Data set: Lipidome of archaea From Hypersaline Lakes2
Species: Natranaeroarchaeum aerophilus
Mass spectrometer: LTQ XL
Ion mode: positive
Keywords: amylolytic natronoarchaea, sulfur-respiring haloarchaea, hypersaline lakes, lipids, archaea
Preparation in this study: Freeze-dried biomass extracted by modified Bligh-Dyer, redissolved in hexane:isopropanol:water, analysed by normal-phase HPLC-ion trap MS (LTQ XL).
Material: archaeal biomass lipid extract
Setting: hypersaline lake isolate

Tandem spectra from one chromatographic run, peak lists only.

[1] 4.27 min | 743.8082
(175.0752 54)
(192.0315 13)
(204.1370 20)
(232.9933 100)
(234.1393 11)
(261.9132 12)
(281.7766 12)
(290.9987 25)
(299.3447 39)
(309.1488 11)
(319.9334 20)
(327.8297 22)
(348.9490 48)
(357.3990 26)
(367.0834 13)
(377.7701 13)
(383.7841 11)
(407.0615 28)
(415.3937 65)
(444.5101 36)
(445.2468 21)
(464.9746 14)
(500.2352 11)
(503.0833 40)
(523.0925 25)
(531.8557 24)
(540.1551 13)
(556.3449 17)
(560.3858 24)
(581.4828 15)
(589.7877 22)
(619.1536 20)
(656.4144 16)
(676.7121 44)
(714.5155 17)
(729.7375 13)

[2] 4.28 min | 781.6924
(174.9576 21)
(233.0241 49)
(261.7762 13)
(271.2720 13)
(290.9050 36)
(299.2370 44)
(300.1508 14)
(348.9420 29)
(357.3898 50)
(358.1226 13)
(386.4390 47)
(387.1812 10)
(406.9758 30)
(415.4909 31)
(416.3602 10)
(444.7267 38)
(464.9807 22)
(473.4269 28)
(474.1736 11)
(502.5613 24)
(503.2695 15)
(522.9316 11)
(531.7988 34)
(560.7961 32)
(589.8165 27)
(618.7077 22)
(647.7640 20)
(672.1024 9)
(676.7945 25)
(705.6653 11)
(743.5837 9)
(763.8548 30)
(764.4807 22)
(765.2318 12)
(772.4877 100)
(773.2538 31)

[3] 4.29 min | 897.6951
(232.9352 100)
(261.8687 36)
(290.9968 77)
(299.2287 94)
(300.1244 17)
(328.4021 65)
(329.0951 19)
(349.0437 47)
(386.2827 58)
(387.2125 22)
(406.9290 64)
(415.6828 46)
(425.0546 19)
(444.8934 48)
(465.1009 41)
(473.6887 64)
(502.7198 68)
(522.9565 32)
(531.4399 50)
(532.3038 34)
(560.7141 83)
(589.6716 54)
(614.2156 19)
(618.6551 65)
(647.5391 29)
(676.4930 34)
(677.2918 32)
(705.7228 34)
(730.3152 19)
(734.6672 19)
(763.6888 27)
(792.6763 27)
(859.5480 25)
(860.2460 19)
(880.1372 32)
(881.0049 17)

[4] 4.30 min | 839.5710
(175.0077 27)
(232.9911 100)
(261.8818 25)
(290.8759 62)
(300.0433 18)
(328.3883 65)
(329.1220 15)
(348.9461 47)
(357.2649 69)
(358.0988 32)
(367.1013 15)
(406.8647 43)
(415.3843 56)
(444.4618 50)
(445.1730 18)
(464.9934 33)
(473.5560 53)
(474.2590 19)
(502.7381 68)
(523.0900 20)
(531.4852 37)
(532.2613 33)
(560.6614 42)
(589.7352 47)
(614.1975 21)
(618.6442 40)
(647.7070 37)
(676.6009 43)
(705.6182 18)
(706.2852 17)
(730.2007 14)
(734.8004 27)
(763.7681 14)
(801.5901 15)
(822.3038 39)
(830.5520 31)

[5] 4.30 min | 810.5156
(174.9686 39)
(232.9335 100)
(234.0120 16)
(261.8607 30)
(290.9620 79)
(328.2739 79)
(348.9393 55)
(357.3586 80)
(358.2135 27)
(367.0842 15)
(406.9862 51)
(415.1329 30)
(415.7446 50)
(425.1829 14)
(444.6716 70)
(465.0652 26)
(473.7570 76)
(483.1794 13)
(498.1140 15)
(502.7774 73)
(523.0665 15)
(531.9615 52)
(556.0823 15)
(560.7125 61)
(581.1607 14)
(589.6768 66)
(618.7872 53)
(647.7577 47)
(676.6099 35)
(705.6136 13)
(714.5352 25)
(772.7789 33)
(793.2841 54)
(794.2363 19)
(801.1063 20)
(801.8494 93)

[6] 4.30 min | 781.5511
(175.1723 26)
(232.8940 67)
(261.8456 15)
(270.7152 63)
(290.9169 45)
(348.8649 36)
(358.1801 18)
(385.6813 14)
(386.4690 42)
(387.1779 22)
(406.9537 41)
(415.4595 53)
(444.4031 50)
(465.0496 23)
(473.3931 33)
(474.2808 18)
(502.4756 36)
(503.2732 24)
(522.9905 15)
(531.4415 30)
(532.1849 22)
(556.2099 13)
(560.4765 40)
(561.1734 17)
(589.6859 33)
(618.7667 41)
(647.5036 25)
(648.2688 13)
(705.5821 17)
(743.8449 26)
(763.7439 42)
(764.7153 53)
(771.9279 19)
(772.5624 100)
(773.4312 23)
(779.2409 22)

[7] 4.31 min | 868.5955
(174.9393 30)
(232.9592 100)
(262.1315 24)
(290.9614 88)
(308.0715 20)
(327.8401 21)
(348.8966 60)
(358.1096 25)
(406.3368 40)
(407.1073 78)
(444.4979 64)
(445.2861 21)
(465.2425 38)
(474.2878 19)
(482.3146 19)
(483.1575 34)
(500.2135 21)
(502.7921 60)
(522.8925 22)
(531.7645 78)
(556.2005 26)
(558.1938 19)
(560.6971 72)
(589.7236 59)
(618.7380 76)
(647.5549 67)
(648.4337 24)
(676.4519 32)
(677.3494 21)
(705.5468 27)
(730.2334 33)
(830.7364 43)
(831.8154 34)
(850.8669 31)
(851.7679 35)
(859.5481 42)

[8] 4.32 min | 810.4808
(175.0492 47)
(232.9308 100)
(261.9228 25)
(271.0896 33)
(290.9410 76)
(299.3608 91)
(300.1512 21)
(329.1506 23)
(348.9545 57)
(356.9173 18)
(387.1679 27)
(407.0278 70)
(408.1579 16)
(425.1300 17)
(444.5095 57)
(464.9636 40)
(473.7756 83)
(483.2349 16)
(502.6866 75)
(522.9888 26)
(531.4524 32)
(532.1616 54)
(560.7175 81)
(589.7264 52)
(618.7215 62)
(647.6708 40)
(672.0829 17)
(676.8676 52)
(705.4859 20)
(714.4258 19)
(730.2079 18)
(772.5125 30)
(773.2800 26)
(793.3254 71)
(800.9948 24)
(801.7269 97)

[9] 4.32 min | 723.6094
(174.9364 9)
(232.9325 17)
(271.1442 4)
(290.8835 13)
(298.7823 5)
(299.6769 15)
(348.9933 9)
(386.4642 15)
(407.0144 7)
(415.7241 14)
(464.9637 6)
(473.4953 8)
(474.3093 5)
(502.7567 12)
(531.6263 8)
(532.2516 5)
(560.7208 11)
(589.8337 7)
(618.7780 6)
(647.8152 5)
(705.5237 4)
(706.2720 21)
(707.2491 5)
(713.5421 5)
(714.6553 100)
(715.7762 7)
(721.3703 4)

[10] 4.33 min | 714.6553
(175.0548 62)
(230.9668 14)
(232.9608 100)
(242.0590 11)
(262.1262 61)
(291.0572 65)
(299.0149 45)
(327.3426 11)
(349.2576 42)
(367.1413 13)
(377.6725 16)
(386.1677 22)
(386.7684 70)
(407.0736 54)
(414.9012 18)
(415.8419 61)
(424.3797 23)
(425.2402 15)
(439.9587 11)
(444.7149 44)
(464.9570 63)
(482.1195 19)
(498.2002 14)
(502.5809 83)
(523.0410 18)
(531.3795 26)
(532.0642 31)
(556.0301 17)
(560.6364 24)
(589.7094 21)
(618.7379 26)
(648.0405 15)
(656.6841 26)
(672.0938 18)
(685.8055 16)
(706.1306 43)

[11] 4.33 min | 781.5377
(175.0644 30)
(232.9717 78)
(261.8256 17)
(270.3200 56)
(271.0964 12)
(290.8821 48)
(291.8192 12)
(298.9284 27)
(300.1832 15)
(328.6530 92)
(349.0324 39)
(386.4318 52)
(387.1574 16)
(407.0777 34)
(415.4874 46)
(416.2305 12)
(444.7517 53)
(465.0425 26)
(473.7030 46)
(522.9770 12)
(531.7662 49)
(560.7085 46)
(589.6005 43)
(614.2620 14)
(618.6606 44)
(647.7469 39)
(676.9050 29)
(685.6664 14)
(730.2065 11)
(735.2233 13)
(743.6646 21)
(744.4224 21)
(764.2302 61)
(765.2484 19)
(772.5142 100)
(773.2659 34)

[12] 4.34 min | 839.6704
(175.0283 40)
(233.0092 100)
(262.0622 26)
(291.1255 61)
(298.8651 21)
(299.7340 82)
(349.0329 48)
(357.7505 77)
(386.3909 38)
(387.0388 36)
(406.9988 45)
(416.2329 21)
(444.6921 68)
(464.9603 33)
(473.5235 40)
(474.1930 30)
(502.5594 45)
(503.3080 30)
(531.5204 34)
(532.1635 29)
(560.4968 34)
(561.1005 20)
(589.5048 46)
(618.4389 37)
(619.1923 40)
(647.5339 34)
(648.1435 32)
(676.5313 30)
(677.1966 26)
(705.7017 25)
(734.7928 25)
(801.5074 24)
(802.2378 25)
(821.9322 32)
(822.9992 24)
(830.5590 64)

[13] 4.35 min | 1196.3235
(291.0092 10)
(348.8886 15)
(406.8643 12)
(464.9631 10)
(522.8976 10)
(580.9191 8)
(639.1605 7)
(696.9562 8)
(754.8934 5)
(812.8566 6)
(870.8458 5)
(928.8947 5)
(1179.0354 100)
(1180.0769 45)

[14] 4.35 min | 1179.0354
(233.1900 6)
(288.7957 11)
(290.9194 85)
(332.7635 10)
(349.0202 100)
(366.8168 7)
(390.3607 7)
(406.9654 75)
(424.8897 15)
(464.8240 37)
(465.5149 13)
(483.3446 11)
(523.0259 75)
(537.0416 7)
(540.8608 11)
(581.0490 58)
(599.1434 8)
(638.5627 23)
(639.2627 31)
(657.2318 8)
(696.8557 78)
(754.3674 14)
(755.0622 73)
(773.1782 13)
(813.0295 67)
(831.1415 8)
(870.8864 28)
(889.0988 21)
(928.7183 57)
(932.6616 6)
(946.4871 12)
(986.7159 21)
(1044.9453 17)
(1045.8796 7)
(1120.7035 10)
(1121.3695 13)

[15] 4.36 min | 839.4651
(175.0738 38)
(233.0434 100)
(262.1337 25)
(291.0468 78)
(298.8504 16)
(328.6904 78)
(348.8657 46)
(406.9913 46)
(415.4490 56)
(416.2175 17)
(444.6927 71)
(464.8108 32)
(474.2682 24)
(502.5236 53)
(503.3226 24)
(522.9285 19)
(531.4686 47)
(532.2901 28)
(560.4630 39)
(561.0940 27)
(589.6913 48)
(614.0397 18)
(618.4426 38)
(619.4239 26)
(647.6475 48)
(672.2794 20)
(676.6849 42)
(705.4988 23)
(734.4675 22)
(801.5270 30)
(802.2062 33)
(822.0150 20)
(822.8476 22)
(830.4384 26)
(831.2206 23)
(837.1375 22)

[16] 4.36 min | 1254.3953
(290.9522 13)
(348.8916 12)
(406.8746 14)
(464.9634 12)
(522.9302 11)
(581.0785 7)
(638.8347 10)
(696.8315 9)
(754.8439 6)
(812.9252 7)
(871.0060 5)
(928.8581 4)
(1237.1008 100)
(1238.0906 47)

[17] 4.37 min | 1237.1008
(291.0083 24)
(309.1428 8)
(346.9125 9)
(349.0776 74)
(389.2328 10)
(404.8705 9)
(406.2958 23)
(407.0684 100)
(464.7767 73)
(523.1516 63)
(524.1350 12)
(541.1000 18)
(580.9386 82)
(638.8365 78)
(639.9504 23)
(656.8239 36)
(696.7060 86)
(715.1574 8)
(755.0538 33)
(756.0102 9)
(773.1603 18)
(812.9275 70)
(830.6472 8)
(870.8715 29)
(929.0718 18)
(929.6788 8)
(930.4104 15)
(947.0073 40)
(986.9583 13)
(1045.1049 25)
(1062.6776 8)
(1102.9253 18)
(1160.6924 18)
(1161.6263 20)
(1162.4919 7)
(1179.2256 10)

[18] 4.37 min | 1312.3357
(290.9817 13)
(348.8423 13)
(406.8478 18)
(464.8503 14)
(522.8778 11)
(580.9240 10)
(582.0202 5)
(639.0374 8)
(696.9336 10)
(754.9387 12)
(812.9827 8)
(871.0032 7)
(929.0009 6)
(987.0154 4)
(1294.4984 9)
(1295.1154 100)
(1296.1136 53)

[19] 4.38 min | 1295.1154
(271.2611 10)
(290.8064 42)
(348.9427 52)
(406.9685 69)
(408.3034 15)
(465.1060 91)
(466.1233 11)
(483.3275 16)
(520.9543 10)
(522.8825 100)
(541.0981 16)
(580.9588 82)
(599.0353 10)
(638.3553 16)
(639.0094 35)
(640.0450 16)
(696.9551 55)
(698.2563 11)
(715.0649 12)
(716.2674 10)
(754.8651 55)
(755.8259 17)
(812.2974 36)
(813.1044 93)
(870.6792 70)
(888.9484 11)
(928.6887 71)
(946.8189 30)
(986.8974 41)
(988.0391 21)
(1045.0720 18)
(1103.0225 39)
(1161.8391 14)
(1210.0354 11)
(1218.8311 20)
(1277.0028 10)

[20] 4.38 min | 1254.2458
(290.9152 12)
(349.0494 11)
(407.0156 13)
(465.0025 13)
(523.0604 7)
(580.8956 7)
(638.9909 8)
(696.8729 8)
(754.8176 9)
(870.8925 7)
(928.8961 4)
(986.9282 4)
(1237.1667 100)
(1238.1555 48)

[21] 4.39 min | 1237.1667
(271.1240 12)
(290.9845 61)
(332.8248 9)
(347.1274 19)
(348.8159 39)
(405.0219 15)
(406.9072 100)
(462.8442 9)
(465.0479 87)
(522.8319 75)
(523.9353 10)
(581.0059 49)
(599.1389 11)
(638.6087 48)
(639.4125 44)
(657.4470 18)
(696.9745 82)
(698.0357 8)
(715.0463 8)
(754.5450 40)
(755.1693 39)
(773.1803 18)
(812.9032 60)
(831.0622 19)
(870.8117 44)
(889.0527 24)
(928.8345 44)
(947.1858 10)
(986.5618 20)
(987.2606 12)
(1005.0840 16)
(1045.0665 32)
(1046.1796 8)
(1064.1338 8)
(1103.1115 31)
(1179.2289 36)

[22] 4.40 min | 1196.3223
(290.9764 10)
(348.9658 10)
(406.8984 12)
(464.9753 9)
(522.8559 9)
(580.9041 9)
(638.8457 9)
(696.9196 7)
(754.9344 7)
(812.9434 6)
(870.8036 5)
(1179.1371 100)
(1180.1660 39)

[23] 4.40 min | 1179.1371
(233.0112 16)
(287.2083 6)
(288.9634 7)
(291.0971 45)
(330.8448 8)
(347.2628 5)
(348.8884 63)
(390.2441 7)
(407.0022 100)
(408.3331 9)
(462.9638 6)
(465.1663 37)
(483.0757 11)
(502.8420 8)
(523.0105 55)
(541.1634 7)
(580.9416 54)
(638.8605 49)
(657.3961 6)
(696.9974 40)
(714.9784 14)
(754.9065 68)
(812.9014 44)
(830.9584 16)
(870.8830 41)
(872.1195 10)
(888.9343 8)
(928.9963 35)
(930.3295 8)
(988.0193 7)
(1005.5196 7)
(1045.1578 9)
(1046.0093 5)
(1103.1934 10)
(1117.6179 5)
(1121.2451 17)

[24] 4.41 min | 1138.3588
(233.0553 7)
(290.8787 13)
(348.8827 14)
(406.9210 13)
(464.9473 10)
(523.0392 9)
(580.9653 8)
(638.9542 7)
(696.9776 6)
(754.8433 7)
(812.9141 4)
(1121.1133 100)
(1122.0851 41)

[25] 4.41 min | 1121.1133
(233.0456 40)
(270.9044 11)
(289.0037 6)
(290.9731 66)
(347.2255 7)
(348.9474 90)
(406.9523 100)
(424.8109 19)
(463.9417 9)
(464.9103 78)
(483.1899 8)
(522.8651 78)
(523.8542 10)
(579.9988 6)
(580.9975 74)
(599.0908 14)
(621.1068 8)
(638.8900 65)
(657.2421 10)
(696.9213 50)
(698.0175 6)
(715.2811 5)
(754.9023 66)
(755.7355 7)
(813.0152 13)
(831.2313 21)
(871.1148 27)
(889.0461 13)
(928.6356 6)
(929.5174 22)
(947.3210 15)
(986.8098 8)
(1044.6726 21)
(1062.9766 21)
(1085.9530 5)
(1103.0981 9)

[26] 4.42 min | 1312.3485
(291.0137 11)
(348.9747 13)
(407.0145 15)
(464.9540 10)
(522.9005 13)
(581.0390 9)
(638.8320 12)
(696.9249 12)
(754.8151 7)
(812.8141 9)
(928.8326 6)
(986.8916 6)
(987.9216 4)
(1044.8660 7)
(1294.5287 11)
(1295.1298 100)
(1296.0890 53)

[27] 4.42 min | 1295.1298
(271.0473 11)
(291.0248 60)
(293.1040 14)
(348.8972 36)
(367.1103 12)
(387.4164 11)
(406.8785 50)
(464.8455 51)
(483.0218 13)
(522.9039 50)
(581.1320 55)
(582.2682 13)
(638.4161 20)
(639.0613 100)
(658.1043 16)
(696.9798 48)
(754.9971 75)
(755.8646 10)
(812.9888 27)
(830.8405 13)
(831.5569 26)
(870.8633 33)
(889.0701 20)
(928.7919 49)
(947.1920 16)
(986.7520 50)
(1005.0178 21)
(1006.4116 9)
(1045.1348 21)
(1046.0952 9)
(1102.6603 30)
(1103.9512 12)
(1162.2063 13)
(1237.1334 43)
(1277.2145 12)
(1293.1135 10)

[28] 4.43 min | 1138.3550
(233.0068 7)
(290.9960 12)
(348.9390 12)
(406.8429 14)
(464.8029 10)
(522.9373 10)
(580.9712 10)
(638.9565 8)
(697.0512 6)
(754.9550 5)
(812.9661 5)
(1120.9832 100)
(1122.0941 45)

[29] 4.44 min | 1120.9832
(231.0516 16)
(233.0890 34)
(289.0229 28)
(290.9047 70)
(309.2086 6)
(330.7565 5)
(348.9672 89)
(406.9212 88)
(462.8868 6)
(464.9018 67)
(483.0833 9)
(504.8397 7)
(522.8935 100)
(541.4161 13)
(580.9664 92)
(583.3782 6)
(599.0609 17)
(638.9442 76)
(657.0932 13)
(697.0264 68)
(714.8557 5)
(715.4944 12)
(754.8839 55)
(757.0273 5)
(772.9780 12)
(812.8946 36)
(831.1601 12)
(870.9749 43)
(888.9151 10)
(928.9805 35)
(947.3071 9)
(986.8931 40)
(1004.6729 6)
(1044.9178 18)
(1063.0145 22)
(1103.1772 31)

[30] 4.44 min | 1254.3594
(290.9828 11)
(348.9530 12)
(406.8650 14)
(464.8549 11)
(522.9619 8)
(580.9478 9)
(638.9128 9)
(697.0529 8)
(754.9760 10)
(813.1199 6)
(870.8321 5)
(928.8716 7)
(1237.0303 100)
(1238.1288 52)

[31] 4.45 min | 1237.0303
(289.2730 32)
(289.9585 12)
(291.0361 41)
(347.1530 14)
(348.3594 26)
(349.0615 50)
(367.1848 14)
(407.0201 90)
(462.8150 13)
(465.1155 91)
(483.1381 18)
(522.3200 21)
(523.0091 22)
(524.0366 36)
(564.0547 14)
(581.0740 94)
(638.6573 38)
(656.8124 32)
(696.7825 75)
(715.0965 39)
(755.0380 100)
(813.1058 31)
(813.8384 28)
(831.0546 20)
(871.0616 42)
(871.9832 18)
(928.9458 66)
(947.1783 53)
(986.7392 31)
(1005.2361 22)
(1046.1594 13)
(1063.0001 30)
(1160.6580 22)
(1179.0310 16)
(1216.3767 13)
(1219.1284 33)

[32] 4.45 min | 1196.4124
(290.9742 13)
(348.8594 13)
(406.8597 12)
(464.9163 10)
(522.9247 9)
(580.9892 10)
(638.9395 7)
(696.9482 7)
(754.9109 9)
(812.9288 6)
(870.9067 6)
(928.9070 4)
(1179.0266 100)
(1180.2216 46)

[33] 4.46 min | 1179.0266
(233.1667 25)
(271.1699 13)
(291.0428 50)
(293.1582 8)
(347.1548 6)
(348.8533 35)
(406.9982 75)
(465.0154 100)
(523.0782 41)
(578.7038 8)
(580.9453 46)
(599.0373 13)
(638.4609 15)
(639.0853 57)
(657.1973 6)
(696.8154 46)
(715.2313 8)
(736.5189 14)
(754.4995 13)
(755.1286 40)
(755.7584 8)
(773.0330 11)
(813.1446 21)
(814.2197 6)
(830.9421 24)
(853.4394 10)
(870.8328 75)
(871.8517 6)
(889.1922 6)
(907.9201 8)
(928.6105 6)
(986.9864 41)
(1004.9946 12)
(1063.2246 8)
(1121.1277 10)
(1161.0951 8)

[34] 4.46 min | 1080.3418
(233.0170 11)
(291.2026 13)
(348.9014 13)
(406.8957 15)
(464.9353 13)
(522.9054 7)
(580.9070 9)
(639.0132 7)
(696.9748 8)
(1062.9968 100)
(1064.1510 48)

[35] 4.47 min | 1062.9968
(217.1445 9)
(230.9782 17)
(233.1208 100)
(290.9713 85)
(292.0110 12)
(348.9908 71)
(367.3627 14)
(404.9891 11)
(406.8528 95)
(407.9688 14)
(425.2070 19)
(451.1166 9)
(465.0453 83)
(482.9780 18)
(484.0218 7)
(522.9456 61)
(523.5728 9)
(580.7515 52)
(581.6851 12)
(599.0855 20)
(639.0865 69)
(640.1597 8)
(656.9724 17)
(696.9832 68)
(714.9512 8)
(716.1796 7)
(754.8409 26)
(773.1901 10)
(774.0314 7)
(813.0248 42)
(870.9940 15)
(872.0719 19)
(986.8730 7)
(1005.0792 18)
(1006.2252 8)
(1045.1796 15)

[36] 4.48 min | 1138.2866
(232.9732 6)
(290.9824 12)
(348.9830 11)
(406.9346 11)
(464.9636 11)
(522.8532 8)
(580.8813 8)
(638.8587 8)
(696.9700 6)
(754.8597 5)
(812.9048 4)
(1121.1213 100)
(1122.0670 34)

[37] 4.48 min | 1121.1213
(230.9680 14)
(233.0412 33)
(271.2063 8)
(288.8610 8)
(290.9440 81)
(347.1313 9)
(348.9420 88)
(407.0437 100)
(407.8433 7)
(464.9375 66)
(504.5114 8)
(522.4952 17)
(523.1110 38)
(541.2461 15)
(580.4047 36)
(581.0565 62)
(599.1382 21)
(639.1577 66)
(657.1273 19)
(696.8141 45)
(697.7454 9)
(715.2571 20)
(753.3336 6)
(754.4598 24)
(755.1473 37)
(812.9271 70)
(830.6066 17)
(831.3201 11)
(870.8973 45)
(889.0355 13)
(928.9849 27)
(946.9434 13)
(986.9125 12)
(1004.5498 9)
(1044.8525 18)
(1063.1820 28)

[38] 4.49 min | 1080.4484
(233.0103 13)
(290.9135 14)
(348.8229 13)
(406.8610 13)
(464.8395 12)
(522.9700 10)
(580.9389 9)
(638.8996 7)
(696.9789 6)
(1063.0168 100)
(1064.1079 40)

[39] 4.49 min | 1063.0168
(230.9152 17)
(233.0565 71)
(271.0026 18)
(290.3617 19)
(291.1598 83)
(331.2143 11)
(347.0335 14)
(348.9096 100)
(350.0071 17)
(406.9263 79)
(408.0881 8)
(464.9967 85)
(523.0073 83)
(541.1284 17)
(542.2696 8)
(580.8909 71)
(582.0134 8)
(599.0768 10)
(638.8730 69)
(640.0314 10)
(657.0869 14)
(697.0602 63)
(715.1254 42)
(754.9830 74)
(773.1578 36)
(812.6805 39)
(813.8415 14)
(870.8626 23)
(889.0623 9)
(928.0454 11)
(928.7900 10)
(929.8000 11)
(947.2308 15)
(987.5408 14)
(1004.7768 44)
(1044.0889 11)

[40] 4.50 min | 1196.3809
(290.9534 13)
(348.9404 14)
(406.9223 13)
(465.0843 9)
(523.0021 9)
(580.9309 8)
(638.7885 8)
(696.8708 9)
(754.8885 7)
(812.8651 6)
(928.9285 5)
(1179.0544 100)
(1180.0688 42)
